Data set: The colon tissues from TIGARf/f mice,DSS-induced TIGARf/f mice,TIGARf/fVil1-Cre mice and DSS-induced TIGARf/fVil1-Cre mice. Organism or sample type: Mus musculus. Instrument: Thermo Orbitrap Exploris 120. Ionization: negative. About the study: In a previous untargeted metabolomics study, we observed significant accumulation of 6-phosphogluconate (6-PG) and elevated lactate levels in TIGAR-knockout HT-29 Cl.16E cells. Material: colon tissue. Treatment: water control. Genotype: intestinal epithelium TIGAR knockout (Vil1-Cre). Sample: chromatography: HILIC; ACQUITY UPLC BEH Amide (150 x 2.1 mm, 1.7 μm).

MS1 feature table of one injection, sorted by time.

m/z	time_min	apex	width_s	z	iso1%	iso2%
461.2724	0.89	3.8e5	2	-	-	-
677.4028	0.89	2.5e5	2	-	-	-
659.1660	0.90	8.3e5	1	-	-	-
646.3470	0.90	7.1e5	2	1	43	-
367.2155	0.90	6.8e5	2	1	39	-
662.1402	0.90	5.1e5	2	-	-	-
346.1766	0.90	4.8e5	2	-	-	-
611.1480	0.90	3.4e5	1	-	-	-
178.8804	0.90	3.2e5	2	-	-	-
595.1536	0.90	1.1e6	2	1	20	-
297.0472	0.90	7.3e5	2	-	-	-
313.0785	0.90	7.1e5	2	1	27	-
546.9468	0.90	4.6e5	1	-	-	-
510.9883	0.90	4.5e5	1	-	-	-
547.9244	0.90	4.5e5	2	-	-	-
484.9285	0.90	4.2e5	1	-	-	-
512.9856	0.90	4.1e5	1	-	-	-
560.9625	0.90	3.8e5	1	-	-	-
450.9673	0.90	3.6e5	1	-	-	-
563.9373	0.90	3.6e5	1	-	-	-
598.1284	0.90	3.5e5	1	-	-	-
554.3370	0.90	3.4e5	1	-	-	-
558.9652	0.90	3.4e5	1	-	-	-
551.9180	0.90	3.2e5	1	-	-	-
597.8985	0.90	3.0e5	1	-	-	-
565.9340	0.90	2.8e5	1	-	-	-
561.9409	0.90	2.8e5	1	-	-	-
525.0034	0.90	2.5e5	1	-	-	-
527.9790	0.90	2.4e5	1	-	-	-
595.9012	0.90	2.3e5	1	-	-	-
578.1383	0.90	2.2e5	1	-	-	-
529.9757	0.90	2.2e5	1	-	-	-
488.9221	0.90	2.2e5	1	-	-	-
433.2618	0.90	2.1e5	1	-	-	-
183.0047	0.91	1.1e6	2	-	-	-
531.1409	0.91	1.0e6	2	-	-	-
496.9725	0.91	7.8e5	1	-	-	-
436.9514	0.91	7.5e5	1	1	24	93
472.9098	0.91	7.2e5	1	-	-	-
498.9695	0.91	7.0e5	2	-	-	-
533.9080	0.91	6.9e5	1	-	-	-
535.9055	0.91	6.8e5	1	-	-	-
470.9124	0.91	6.5e5	2	-	-	-
463.0115	0.91	6.5e5	1	-	-	-
580.3388	0.91	6.1e5	1	-	-	-
435.2029	0.91	5.7e5	1	-	-	-
501.9442	0.91	5.7e5	1	-	-	-
499.9473	0.91	5.6e5	2	-	-	-
549.9214	0.91	5.5e5	2	-	-	-
465.0087	0.91	5.2e5	1	-	-	-
487.9289	0.91	5.1e5	1	-	-	-
532.9305	0.91	4.9e5	1	-	-	-
537.9027	0.91	4.9e5	1	-	-	-
474.9065	0.91	4.4e5	1	-	-	-
530.9337	0.91	4.3e5	1	-	-	-
440.9462	0.91	4.2e5	1	-	-	-
420.9383	0.91	4.1e5	1	-	-	-
678.2963	0.91	3.7e5	1	-	-	-
506.8704	0.91	3.6e5	1	-	-	-
500.9665	0.91	3.6e5	1	-	-	-
534.9282	0.91	3.5e5	1	-	-	-
494.9757	0.91	3.5e5	1	-	-	-
583.8826	0.91	3.5e5	1	-	-	-
513.9629	0.91	3.4e5	1	-	-	-
434.9544	0.91	3.4e5	1	-	-	-
569.8663	0.91	3.4e5	1	-	-	-
515.9598	0.91	3.3e5	1	-	-	-
404.9873	0.91	3.3e5	1	-	-	-
567.8695	0.91	3.1e5	1	-	-	-
402.9884	0.91	2.9e5	1	-	-	-
503.9413	0.91	2.9e5	1	-	-	-
504.8737	0.91	2.8e5	1	-	-	-
468.9163	0.91	2.7e5	1	-	-	-
461.0146	0.91	2.7e5	1	-	-	-
571.8629	0.91	2.6e5	1	-	-	-
508.8677	0.91	2.6e5	1	-	-	-
465.9863	0.91	2.5e5	1	-	-	-
479.9574	0.91	2.4e5	1	-	-	-
490.8578	0.91	2.3e5	1	-	-	-
217.0173	0.91	2.3e5	1	-	-	-
585.8791	0.91	2.2e5	1	-	-	-
527.3181	0.91	2.2e5	1	-	-	-
581.8850	0.91	2.1e5	2	-	-	-
555.8508	0.91	2.0e5	1	-	-	-
515.9159	0.91	2.0e5	1	-	-	-
275.0229	0.91	1.8e5	1	-	-	-
476.9033	0.91	1.8e5	1	-	-	-
539.8994	0.91	1.8e5	1	-	-	-
518.8892	0.91	1.7e5	1	-	-	-
561.2580	0.91	1.5e5	1	-	-	-
422.9355	0.91	9.5e5	1	-	-	-
424.9328	0.91	9.4e5	1	-	-	-
408.9199	0.91	8.5e5	1	-	-	-
458.8939	0.91	8.3e5	1	3	45	-
395.2436	0.91	7.8e5	3	-	-	-
410.9170	0.91	7.1e5	1	-	-	-
456.8969	0.91	7.1e5	1	-	-	-
482.9573	0.91	6.6e5	1	-	-	-
484.9543	0.91	6.6e5	1	-	-	-
475.3095	0.91	6.6e5	2	1	44	-
